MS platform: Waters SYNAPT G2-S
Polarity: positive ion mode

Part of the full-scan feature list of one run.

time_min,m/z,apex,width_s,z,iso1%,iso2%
6.46,181.085,4.0e3,13,-,-,-
6.46,249.146,3.3e3,20,-,-,-
6.46,441.169,3.1e3,24,-,-,-
6.46,131.085,2.7e3,79,-,-,-
6.54,413.174,2.4e4,22,1,22,-
6.54,331.224,1.7e4,29,-,-,-
6.54,360.270,8.7e3,34,-,-,-
6.54,337.159,6.7e3,17,-,-,-
6.54,400.265,5.2e3,17,-,-,-
6.54,153.126,4.8e3,17,-,-,-
6.54,135.116,4.7e3,22,-,-,-
6.54,279.155,4.2e3,58,-,-,-
6.54,435.194,4.2e3,22,-,-,-
6.54,453.204,4.1e3,34,-,-,-
6.54,411.231,3.8e3,17,-,-,-
6.54,247.167,3.0e3,58,-,-,-
6.54,135.079,2.8e3,41,-,-,-
6.54,119.085,2.8e3,63,-,-,-
6.60,177.090,5.0e3,25,-,-,-
6.60,261.144,4.6e3,29,1,20,-
6.60,283.185,4.3e3,20,-,-,-
6.60,319.149,3.0e3,58,-,-,-
6.60,475.181,3.0e3,20,-,-,-
6.68,314.230,1.2e5,16,1,16,-
6.68,356.239,5.7e4,20,1,20,-
6.68,459.215,4.5e4,21,1,20,-
6.68,437.173,1.1e4,33,-,-,-
6.68,339.175,7.2e3,24,-,-,-
6.68,263.160,5.9e3,41,-,-,-
6.68,233.115,5.8e3,20,-,-,-
6.68,221.152,5.7e3,54,-,-,-
6.68,511.245,5.4e3,42,1,23,-
6.68,549.260,3.6e3,32,-,-,-
6.68,349.159,3.1e3,24,-,-,-
6.74,295.149,1.6e4,20,1,16,-
6.74,255.157,6.4e3,16,-,-,-
6.74,384.270,4.9e3,17,-,-,-
6.74,151.074,4.7e3,21,-,-,-
6.74,191.105,4.6e3,34,-,-,-
6.74,207.173,4.3e3,29,-,-,-
